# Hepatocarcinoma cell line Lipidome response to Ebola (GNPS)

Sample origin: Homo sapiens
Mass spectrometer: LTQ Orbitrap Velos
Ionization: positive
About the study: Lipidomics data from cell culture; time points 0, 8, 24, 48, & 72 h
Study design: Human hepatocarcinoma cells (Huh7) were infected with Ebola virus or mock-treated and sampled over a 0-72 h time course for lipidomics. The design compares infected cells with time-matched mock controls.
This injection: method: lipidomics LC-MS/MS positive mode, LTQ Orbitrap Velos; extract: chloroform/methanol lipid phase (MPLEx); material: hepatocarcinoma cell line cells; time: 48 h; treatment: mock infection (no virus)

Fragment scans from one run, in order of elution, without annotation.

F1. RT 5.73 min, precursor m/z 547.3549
417.241; 12
459.365; 11
473.447; 11
487.324; 31
511.495; 13
512.354; 19
528.696; 30
529.389; 100
530.264; 49
538.065; 13

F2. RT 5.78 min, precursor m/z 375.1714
263.047; 27
319.110; 98
375.172; 100

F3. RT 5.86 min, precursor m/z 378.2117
97.133; 41
99.121; 50
101.140; 43
111.088; 33
113.126; 45
115.055; 47
157.111; 35
322.096; 33
360.141; 100
361.165; 50

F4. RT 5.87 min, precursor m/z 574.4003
401.257; 12
444.308; 13
487.472; 10
497.548; 16
511.376; 10
514.387; 12
539.220; 58
555.457; 15
556.406; 77
557.379; 100

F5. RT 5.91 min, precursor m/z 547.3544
417.368; 19
459.447; 15
475.116; 11
487.348; 29
501.412; 9
511.495; 17
528.497; 16
529.447; 100
530.418; 32
538.213; 57

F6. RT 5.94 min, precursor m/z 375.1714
263.047; 47
319.110; 100
375.172; 61

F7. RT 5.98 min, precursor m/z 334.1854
99.130; 15
101.040; 36
156.981; 16
167.114; 19
169.143; 31
171.201; 22
274.205; 22
299.201; 18
316.263; 82
317.171; 100

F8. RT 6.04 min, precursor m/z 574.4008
237.206; 17
401.145; 16
487.371; 39
488.343; 17
497.369; 16
539.164; 90
539.864; 17
555.540; 25
556.547; 100
557.405; 97

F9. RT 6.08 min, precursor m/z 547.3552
417.258; 13
443.330; 12
459.399; 18
485.484; 27
487.302; 59
488.443; 22
528.513; 25
529.409; 100
530.494; 58
538.306; 15

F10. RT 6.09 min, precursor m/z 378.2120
97.064; 4
99.044; 7
195.080; 5
264.051; 14
265.052; 40
266.055; 47
320.112; 6
321.115; 45
322.118; 100
360.291; 4

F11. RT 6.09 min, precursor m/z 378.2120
97.094; 17
113.126; 12
115.053; 21
141.032; 13
248.202; 15
320.179; 19
321.185; 72
322.108; 100
360.306; 36
361.229; 19

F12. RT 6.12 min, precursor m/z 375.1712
263.047; 47
319.110; 100
375.172; 61

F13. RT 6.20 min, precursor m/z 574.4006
237.241; 16
473.489; 15
481.090; 27
487.374; 14
497.389; 19
529.546; 15
539.435; 37
555.714; 25
556.557; 44
557.424; 100

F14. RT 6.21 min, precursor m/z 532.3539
431.260; 23
487.293; 100
487.955; 3
515.447; 14

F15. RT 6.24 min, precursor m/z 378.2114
98.983; 56
101.053; 19
111.137; 18
113.106; 27
115.094; 41
157.065; 29
248.182; 39
318.212; 18
360.243; 100
361.218; 66

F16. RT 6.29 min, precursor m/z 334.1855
97.057; 40
109.135; 25
113.075; 31
115.145; 26
157.111; 31
169.161; 28
171.126; 29
299.294; 23
316.270; 100
317.212; 98

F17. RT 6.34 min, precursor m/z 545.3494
415.236; 16
447.091; 9
471.328; 12
485.377; 22
487.369; 10
501.587; 11
509.495; 11
510.359; 19
527.374; 100
528.289; 34

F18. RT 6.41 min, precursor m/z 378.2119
97.114; 40
99.053; 89
101.041; 60
113.006; 47
115.092; 75
157.034; 43
248.173; 46
342.329; 43
360.381; 100
361.241; 61

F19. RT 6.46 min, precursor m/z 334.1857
99.094; 24
101.056; 41
113.133; 32
149.090; 30
157.156; 27
169.167; 27
171.197; 32
299.197; 23
316.228; 100
317.155; 99

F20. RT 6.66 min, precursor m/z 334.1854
101.023; 35
115.089; 26
123.152; 20
149.111; 20
157.135; 24
168.991; 19
171.027; 37
299.157; 23
316.247; 100
317.136; 97

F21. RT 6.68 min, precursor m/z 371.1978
83.048; 5
101.079; 5
159.029; 56
165.135; 11
211.048; 7
215.098; 100
268.316; 4
315.204; 6
325.281; 4
353.179; 17

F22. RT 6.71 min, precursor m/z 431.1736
215.176; 16
241.247; 14
243.179; 6
271.250; 36
279.159; 17
319.105; 17
335.211; 100
353.234; 7
375.173; 96
413.344; 8

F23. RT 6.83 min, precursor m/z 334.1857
101.120; 28
109.074; 17
115.131; 21
123.144; 18
157.078; 22
169.068; 17
299.283; 14
306.267; 20
316.264; 86
317.189; 100

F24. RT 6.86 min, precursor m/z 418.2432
331.322; 12
359.199; 13
361.327; 11
363.172; 85
373.362; 8
383.338; 9
400.491; 10
401.310; 100
402.291; 19
410.777; 11

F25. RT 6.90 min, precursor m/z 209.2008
135.148; 3
149.059; 84
163.157; 5
167.060; 45
191.084; 100

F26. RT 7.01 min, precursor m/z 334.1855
119.086; 100
120.089; 76
121.093; 4
212.237; 29
213.241; 47
214.244; 6

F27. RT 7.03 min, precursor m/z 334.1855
97.129; 26
115.104; 27
119.118; 100
120.121; 85
169.184; 27
212.262; 77
215.134; 16
271.148; 33
316.319; 75
317.122; 100

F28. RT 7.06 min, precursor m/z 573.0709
327.189; 14
443.289; 23
485.358; 12
513.331; 22
515.325; 13
529.438; 11
537.319; 23
554.423; 24
555.376; 100
556.328; 25

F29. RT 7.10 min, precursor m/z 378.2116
97.046; 27
99.084; 50
113.109; 31
115.081; 36
123.021; 29
141.094; 28
157.141; 38
248.124; 30
360.296; 100
361.201; 47

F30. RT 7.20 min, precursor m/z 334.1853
91.054; 4
119.086; 100
120.089; 63
136.112; 4
212.237; 23
213.241; 33
241.272; 3
